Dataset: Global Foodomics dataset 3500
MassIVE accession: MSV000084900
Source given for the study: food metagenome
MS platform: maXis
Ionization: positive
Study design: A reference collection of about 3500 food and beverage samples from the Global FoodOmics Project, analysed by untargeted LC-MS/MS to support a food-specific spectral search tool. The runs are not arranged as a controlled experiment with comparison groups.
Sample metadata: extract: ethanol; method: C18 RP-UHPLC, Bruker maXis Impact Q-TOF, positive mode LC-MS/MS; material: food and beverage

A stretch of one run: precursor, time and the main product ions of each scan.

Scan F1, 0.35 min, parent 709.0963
88.076:201 622.029:999 623.031:131

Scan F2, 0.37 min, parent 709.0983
88.076:125 622.029:999 623.033:122

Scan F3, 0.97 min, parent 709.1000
88.076:146 540.005:44 622.027:999 623.034:152

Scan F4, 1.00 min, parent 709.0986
88.076:176 622.028:999 623.036:117

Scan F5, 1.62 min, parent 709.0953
88.076:224 574.835:46 622.028:999 623.034:103 705.979:56

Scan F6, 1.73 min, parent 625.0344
477.989:45 540.006:117 558.018:42 622.029:999 623.032:201

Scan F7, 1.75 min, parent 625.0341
477.989:43 540.006:116 622.029:999 623.032:199

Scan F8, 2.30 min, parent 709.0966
88.077:162 518.009:45 622.028:999 623.033:140 705.982:137

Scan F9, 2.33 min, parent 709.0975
88.075:160 602.046:46 622.029:999 623.029:103 705.987:42

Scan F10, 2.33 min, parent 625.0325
477.990:43 540.006:117 622.029:999 623.032:187

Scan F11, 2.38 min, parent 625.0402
477.989:45 540.006:115 622.028:999 623.031:202

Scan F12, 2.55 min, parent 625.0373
477.989:46 540.006:114 622.029:999 623.032:202

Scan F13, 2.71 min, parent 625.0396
477.989:46 540.006:124 622.029:999 623.031:207

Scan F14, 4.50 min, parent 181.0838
108.003:308 122.006:293 130.040:74 138.967:75 165.978:999 166.985:62

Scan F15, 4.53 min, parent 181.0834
108.003:312 122.006:288 130.040:69 138.967:68 165.978:999 166.985:58

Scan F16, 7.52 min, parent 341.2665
71.085:35 97.067:66 109.100:49 121.101:60 123.081:107 123.116:58 139.115:36 149.135:41 155.065:37 165.051:47 183.062:90 195.098:44 197.084:39 209.079:118 235.135:50 264.272:54 265.102:54 267.127:52 281.103:41 339.147:58 339.193:39 341.267:999

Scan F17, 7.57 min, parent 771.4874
123.042:17 123.080:12 137.056:16 181.085:14 184.073:109 185.076:12 195.100:11 197.079:14 209.079:10 255.118:9 267.122:12 341.158:8 341.306:57 342.305:9 397.187:10 457.204:9 461.272:13 477.226:10 482.327:27 483.327:8 526.288:15 771.488:999

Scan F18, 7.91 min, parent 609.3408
123.042:54 137.061:21 151.073:19 173.074:78 179.067:19 179.103:35 181.086:30 184.073:26 193.083:24 209.079:40 223.094:22 237.110:38 253.102:19 255.122:25 265.105:20 307.150:19 311.146:28 323.153:30 329.164:18 336.301:24 607.323:29 609.341:999

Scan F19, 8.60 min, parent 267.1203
102.091:669 107.086:406 110.067:338 113.060:406 121.066:446 121.101:490 123.080:999 130.123:545 137.097:581 186.222:310 209.081:549

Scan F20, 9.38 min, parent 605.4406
123.041:115 137.057:64 165.051:26 179.070:27 181.084:38 195.100:33 197.077:64 209.079:47 211.094:25 223.094:35 237.109:23 251.127:23 253.105:32 271.116:33 295.154:30 329.156:50 341.159:31 345.153:37 403.192:26 603.455:57 603.508:29 605.440:999

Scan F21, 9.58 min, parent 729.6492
123.041:80 137.057:57 197.079:57 209.081:62 255.122:56 262.253:41 354.339:432 355.340:114 376.319:999 377.322:285 552.500:106 570.507:46 589.484:67

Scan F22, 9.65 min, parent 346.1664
81.070:66 95.086:79 109.101:155 123.117:174 137.133:53 166.986:53 167.994:999 168.996:90 169.990:82 208.025:218 234.041:74 346.166:172

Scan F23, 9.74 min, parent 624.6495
312.327:999 313.330:218 622.030:251 623.032:48

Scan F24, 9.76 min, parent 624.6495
312.327:999 313.330:220 622.029:346 623.033:62

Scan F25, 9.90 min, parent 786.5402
184.073:999 185.076:53 786.540:671

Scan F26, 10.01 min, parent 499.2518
121.062:302 123.041:999 123.079:462 137.057:505 167.993:330 179.069:282 181.084:492 193.085:480 195.100:325 197.079:386 209.078:469 223.096:375 237.110:386 251.126:415 253.108:365 255.121:269 267.120:317 295.152:273 307.108:302 391.201:301 497.274:398 499.248:263

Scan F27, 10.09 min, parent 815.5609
184.073:999 185.077:68 815.561:627

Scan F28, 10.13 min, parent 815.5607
167.994:56 184.073:999 185.076:64 815.561:575

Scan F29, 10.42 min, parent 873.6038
117.091:17 123.041:22 137.057:11 157.121:11 181.082:11 186.125:19 193.082:10 195.098:13 197.076:10 209.076:14 211.093:9 237.111:14 253.103:11 255.120:13 389.253:14 425.219:10 447.295:12 505.333:12 577.515:16 621.415:14 871.626:20 873.602:999

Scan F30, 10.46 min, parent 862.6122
117.091:999 157.121:448 175.133:741 186.125:618 233.175:400 313.199:275 331.210:291 389.250:871 447.291:960 448.296:341 505.334:869 506.342:270 563.376:895 621.418:987 622.421:364 677.441:282 679.461:787 737.502:538 738.505:287 795.545:507 796.550:270 853.588:356
